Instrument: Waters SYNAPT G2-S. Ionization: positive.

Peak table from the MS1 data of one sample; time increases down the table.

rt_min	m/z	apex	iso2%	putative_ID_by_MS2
9.60	796.9996	3.9e3	-
9.60	801.6810	3.8e3	-
9.60	845.5470	3.8e3	-
9.60	798.5394	3.7e3	-
9.60	776.4792	3.6e3	-
9.60	777.4819	3.6e3	-
9.60	700.9489	3.6e3	-
9.60	841.0306	3.6e3	-
9.60	734.5658	3.4e3	-
9.60	837.6803	3.4e3	-
9.60	750.4947	3.3e3	-
9.60	663.4280	3.0e3	-
9.66	804.5495	1.5e5	-
9.66	820.5238	3.8e4	34
9.66	672.4229	1.9e4	-
9.66	693.4502	1.2e4	-
9.66	723.4562	1.2e4	-
9.66	766.4963	1.1e4	-
9.66	788.5096	1.1e4	-
9.66	538.3872	9.5e3	-
9.66	787.5043	9.3e3	-
9.66	847.5435	9.1e3	-
9.66	764.4808	8.8e3	-
9.66	720.4566	7.7e3	-
9.66	825.5209	7.5e3	-
9.66	758.4879	7.5e3	-
9.66	727.4513	7.3e3	-
9.66	832.5284	6.6e3	-
9.66	807.5115	6.6e3	60
9.66	799.5099	6.5e3	-
9.66	746.4847	6.3e3	-
9.66	779.4863	6.2e3	-
9.66	736.4757	6.2e3	-
9.66	777.4990	6.2e3	-
9.66	742.4687	6.0e3	-
9.66	778.4872	5.7e3	-
9.66	763.4773	5.6e3	-
9.66	819.5190	5.3e3	-
9.66	806.5165	5.1e3	-
9.66	747.4742	5.0e3	-
9.66	728.4686	5.0e3	-
9.66	801.5060	4.8e3	-
9.66	812.5031	4.8e3	-
9.66	757.4943	4.7e3	-
9.66	751.9813	4.7e3	-
9.66	756.4852	4.7e3	-
9.66	816.5341	4.7e3	-
9.66	705.4467	4.7e3	-
9.66	826.5544	4.6e3	-
9.66	796.0065	4.6e3	-
9.66	794.5202	4.5e3	-
9.66	842.5578	4.4e3	-
9.66	849.5297	4.3e3	-
9.66	797.4883	4.3e3	-
9.66	740.4662	4.3e3	-
9.66	691.4388	4.2e3	-
9.66	825.7233	4.1e3	-
9.66	829.5529	3.9e3	-
9.66	722.9623	3.9e3	-
9.66	800.4937	3.9e3	-
9.66	783.5183	3.9e3	-
9.66	791.4893	3.7e3	-
9.66	766.9872	3.4e3	-
9.66	788.4872	3.3e3	-
9.66	837.5216	3.0e3	-
9.66	765.4740	2.7e3	-
9.74	306.2791	1.7e5	-
9.74	711.4570	7.3e3	-
9.74	615.4936	7.1e3	-
9.74	744.4675	7.1e3	-
9.74	756.4731	6.9e3	-
9.74	641.5103	6.5e3	-
9.74	765.5041	6.0e3	-
9.74	170.0968	4.6e3	-
9.74	687.4402	4.3e3	-
9.74	761.5033	3.6e3	-
9.74	773.9906	3.6e3	-
9.80	369.3512	7.2e4	-	C27H45+
9.80	791.5075	6.4e3	-
9.80	818.6013	6.3e3	-
9.80	778.4974	6.1e3	-
9.80	755.4947	5.0e3	-
9.80	790.5227	4.8e3	-
9.89	806.5633	1.2e5	-
9.89	830.5638	6.5e4	18
9.89	810.5927	2.5e4	-
9.89	732.5519	2.1e4	-
9.89	834.5966	1.8e4	-
9.89	824.5548	1.7e4	-
9.89	755.5381	1.7e4	-
9.89	846.5389	1.6e4	-
9.89	823.5361	1.3e4	-
9.89	792.5875	1.0e4	-
9.89	770.5049	1.0e4	35
9.95	784.5815	6.8e4	-
9.95	806.5078	4.3e3	-
9.95	748.4848	3.3e3	-
9.95	758.9879	2.4e3	-
10.03	784.5100	4.0e3	-
10.03	843.5421	2.9e3	-
